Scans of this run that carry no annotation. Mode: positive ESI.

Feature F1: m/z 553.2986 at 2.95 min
mz,intensity
155.0810,999
286.1382,573
127.0844,569
229.1160,539
132.0637,311
136.0742,311
212.1001,263
553.2991,220
159.1143,207
326.1840,186
325.1831,180
120.0771,178
272.0952,167
268.1682,163
268.1292,161
276.1070,157
396.2360,157
175.0682,155

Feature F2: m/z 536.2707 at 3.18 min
mz,intensity
185.0921,999
157.0968,625
284.1594,438
169.1319,315
120.0811,291
536.2712,262
247.1423,219
86.0583,202
285.1594,202
253.1167,162
156.0789,157
431.2260,157
238.1537,145
449.2336,145
274.1911,144
197.1310,136
186.1235,132
273.0009,132

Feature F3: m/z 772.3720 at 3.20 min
mz,intensity
358.1964,999
772.3701,811
415.1801,261
211.1464,237
625.3197,213
286.1381,167
584.2673,147
512.2308,144
261.1429,140
359.1993,135
410.2180,130
416.1920,130
487.2359,124
597.3169,121
342.1599,109
217.0766,104
755.3620,103
86.0934,97

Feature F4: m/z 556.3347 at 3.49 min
mz,intensity
231.0975,999
213.1621,595
185.1646,552
330.1649,230
215.1376,219
182.0728,173
286.1826,169
247.1020,164
358.1935,164
86.0914,160
166.0889,157
185.0970,157
219.8062,157
297.0594,155
336.2352,155
374.0764,155
141.0996,153
119.0491,150

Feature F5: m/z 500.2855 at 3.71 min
mz,intensity
215.1368,999
159.0945,231
258.1630,212
241.1286,194
147.1439,177
214.1433,172
435.3188,154
284.2118,151
171.0595,149
310.9413,149
340.1281,149
157.0915,147
180.1145,147
133.0892,145
84.0473,143
130.0680,143
195.0833,141
213.1374,141

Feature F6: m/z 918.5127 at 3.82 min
mz,intensity
918.5128,999
587.2983,693
787.4238,650
769.4048,571
375.1646,523
770.4120,518
429.2282,497
639.3237,470
359.1920,444
433.2640,418
365.2210,407
674.3366,391
788.4356,386
585.2991,380
199.0850,365
442.2331,349
213.1931,338
304.1922,338

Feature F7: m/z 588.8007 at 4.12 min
mz,intensity
534.2595,999
286.1418,644
535.2549,384
129.1004,347
182.0806,290
157.0972,279
165.0540,208
340.1451,195
253.1191,191
433.2190,191
536.2518,180
335.1691,175
405.2118,169
325.1878,160
437.2063,158
183.9737,150
183.1469,145
501.2702,143

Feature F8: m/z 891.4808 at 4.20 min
mz,intensity
891.4847,999
526.2877,528
425.2410,521
691.3661,519
508.2708,478
298.1844,380
326.1711,372
754.4095,367
744.4399,300
607.3424,277
772.4327,247
597.3544,231
213.0859,221
572.3162,219
327.1748,214
534.2656,214
626.3492,211
625.4278,181

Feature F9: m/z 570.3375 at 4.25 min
mz,intensity
184.0733,999
354.9461,218
242.9664,169
140.0647,148
542.0952,142
86.0970,140
149.1374,140
370.0460,140
216.0644,134
262.1026,134
214.1780,132
426.2144,132
277.2177,130
420.1613,130
281.0869,128
363.1080,126
254.1981,122
378.1467,119

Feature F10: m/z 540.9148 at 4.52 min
mz,intensity
379.0347,999
354.9487,818
352.9495,783
381.0314,630
540.9178,594
538.9135,362
442.9293,307
353.9459,284
153.0021,275
380.0395,241
274.0256,234
202.9548,229
210.0712,206
361.9429,204
200.9632,190
107.0485,186
209.0641,176
355.9525,174

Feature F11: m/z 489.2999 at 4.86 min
mz,intensity
489.2983,999
470.2841,510
156.0765,455
414.2627,441
486.2640,434
388.1617,413
144.0663,406
229.0397,400
412.2816,400
140.0882,386
209.0655,386
365.9391,386
430.2402,386
375.2129,372
86.0970,365
444.2516,365
137.0416,358
161.1307,358

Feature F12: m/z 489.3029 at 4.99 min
mz,intensity
489.3022,999
471.2915,350
413.2663,309
121.0644,250
414.2667,236
432.2796,230
470.2911,230
263.1689,212
123.0776,197
357.2192,186
487.1500,186
113.0725,180
395.2527,180
138.0955,177
334.1821,177
345.1060,177
168.0130,174
217.8621,174

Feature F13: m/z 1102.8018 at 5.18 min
mz,intensity
562.8950,999
542.9101,649
540.9142,639
564.8917,585
560.8959,378
563.8989,277
543.9119,258
541.9173,140
565.9031,126
544.9142,104
561.9054,104
538.9122,87
580.8953,55
539.9108,53
564.0232,50
578.9124,50
582.9086,47
145.0534,42

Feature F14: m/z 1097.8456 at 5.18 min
mz,intensity
540.9135,999
542.9133,296
538.9150,264
560.8984,160
562.8957,150
541.9147,141
543.9178,86
539.9153,78
564.8921,38
561.9008,33
563.9011,32
538.9894,32
544.9028,30
292.9505,21
539.3118,21
352.9453,21

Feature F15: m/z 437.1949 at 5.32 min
mz,intensity
437.1955,999
83.0480,153
110.0706,153
129.0690,145
110.1097,142
120.0902,140
362.1696,140
205.9390,136
281.0706,134
303.1151,134
323.3234,127
250.1076,125
156.0792,123
380.0319,123
422.2301,123
95.0852,120
118.0859,120
189.1570,118

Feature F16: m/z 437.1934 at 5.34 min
mz,intensity
437.1927,999
105.0769,261
242.1800,258
165.1218,252
169.0556,218
220.1304,215
318.9168,209
245.1184,203
191.1441,200
208.0637,200
314.1742,200
210.0613,197
289.1761,194
294.2756,194
301.1451,194
121.0666,188
151.1517,181
150.1124,178

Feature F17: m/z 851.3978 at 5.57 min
mz,intensity
437.1924,999
438.1987,210
439.1984,126
415.2011,101
184.0798,93
300.1804,91
501.3177,86
282.1412,85
428.2514,85
438.3016,85
284.8857,81
173.0960,78
420.2611,78
551.5081,78
120.0902,77
438.2725,74
291.2419,73
437.2614,71

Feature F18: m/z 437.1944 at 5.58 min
mz,intensity
437.1932,999
303.1225,142
352.1544,86
378.2924,80
139.0507,79
169.9874,71
157.0791,70
225.0921,70
304.1368,70
155.1047,67
188.1086,67
200.1269,63
320.2389,63
216.0821,62
86.0952,60
260.8652,60
392.2261,60
247.1268,59

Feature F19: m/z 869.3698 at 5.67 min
mz,intensity
437.1905,999
453.1674,569
438.1918,474
454.1696,241
473.3929,163
453.2711,160
211.1313,153
338.2348,153
492.0273,153
363.3653,148
439.2073,146
662.6060,146
303.0038,141
695.7581,141
784.8219,141
289.2975,139
377.2674,139
504.0490,139

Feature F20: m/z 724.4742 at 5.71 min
mz,intensity
437.1928,999
438.1973,343
409.1682,134
437.2539,130
86.0971,81
308.2064,75
351.1817,75
142.9361,72
449.1299,72
327.2025,71
335.2481,71
370.8997,71
428.9596,71
185.1217,70
475.2093,68
135.0030,67
492.9239,67
408.1717,64

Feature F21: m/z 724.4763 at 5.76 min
mz,intensity
437.1931,999
438.1955,221
439.2063,121
267.1374,117
207.8689,73
160.1256,67
443.0629,64
369.2742,63
288.3081,60
622.1855,57
200.9489,56
437.2667,56
504.9739,55
351.3491,54
381.0283,54
400.2783,53
366.8145,52
339.2487,51

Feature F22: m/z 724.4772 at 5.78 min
mz,intensity
437.1934,999
438.1985,194
439.1977,168
437.2694,72
297.0924,59
294.9446,56
304.2871,56
437.0543,56
204.0890,51
325.1776,51
426.4724,50
283.1004,49
288.2982,49
453.1661,49
441.1405,48
316.2921,48
356.9642,47
410.1579,47

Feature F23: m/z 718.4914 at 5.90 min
mz,intensity
304.2849,999
305.2898,245
339.2484,130
577.5132,118
122.0807,115
184.0734,87
437.1975,82
323.2107,62
419.2439,62
337.2371,61
615.0613,53
124.0234,49
234.9560,49
267.1017,44
304.1507,44
257.2723,43
437.2620,42
287.2763,42

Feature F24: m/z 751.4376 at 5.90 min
mz,intensity
437.1946,999
438.1966,341
337.2331,221
333.2056,76
453.1745,66
417.2087,61
439.2066,61
281.1405,51
120.0892,50
303.2258,50
577.5107,50
164.9150,49
372.3250,48
339.2561,47
354.1754,47
457.2884,47
288.2889,45
439.0220,45

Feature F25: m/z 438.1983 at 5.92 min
mz,intensity
438.1971,999
131.0856,710
126.0773,481
180.1065,433
303.1239,433
396.0580,415
133.1065,385
256.2274,367
365.3768,355
292.9609,349
316.9781,349
319.1584,349
221.0337,325
320.1997,325
244.2727,307
407.1720,307
243.1648,301
130.0657,295

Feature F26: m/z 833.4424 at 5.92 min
mz,intensity
184.0733,999
437.1960,640
455.1175,377
415.2107,308
439.1508,308
336.1868,298
456.1222,220
577.5030,213
454.1258,204
319.2116,190
551.1274,190
335.2151,166
96.0880,160
436.1486,160
95.0832,148
289.2976,141
266.0663,139
121.1074,136

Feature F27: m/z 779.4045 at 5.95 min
mz,intensity
303.2295,999
304.2296,192
321.2373,102
304.2723,79
299.2754,52
288.2842,51
467.2658,50
184.0717,48
303.2784,48
437.1910,48
120.0902,44
282.2565,43
87.0719,42
222.2440,42
264.2392,42
298.2715,41
305.2366,41
416.2063,41

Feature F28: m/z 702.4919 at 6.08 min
mz,intensity
288.2903,999
286.2728,596
268.2630,375
289.2907,316
287.2770,128
437.1943,116
184.0722,106
290.2944,98
304.2849,77
269.2716,74
438.2019,65
415.2057,64
231.1262,63
416.2222,62
213.1293,61
223.1278,57
75.0754,56
285.2849,55

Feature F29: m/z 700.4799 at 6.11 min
mz,intensity
286.2743,999
288.2901,575
268.2638,482
287.2758,212
437.1923,203
289.2906,147
288.2271,81
119.0883,74
290.2910,74
269.2686,70
438.1974,67
424.1395,59
164.9185,54
435.2191,54
169.0892,53
259.9638,51
102.0727,50
95.9321,49

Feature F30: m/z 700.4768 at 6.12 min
mz,intensity
286.2733,999
268.2640,507
288.2899,478
287.2781,206
269.2653,144
438.1982,135
437.1927,126
289.2932,86
288.2548,63
518.3640,57
164.9268,52
268.9403,52
451.1793,52
395.3976,49
269.1783,49
107.0854,45
340.2930,45
437.2619,44

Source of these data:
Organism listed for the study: Homo sapiens
Mass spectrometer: maXis
Food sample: FF13
Material: fermented food
Project: CF Sputum vs. Food
Tags: sputum
Repository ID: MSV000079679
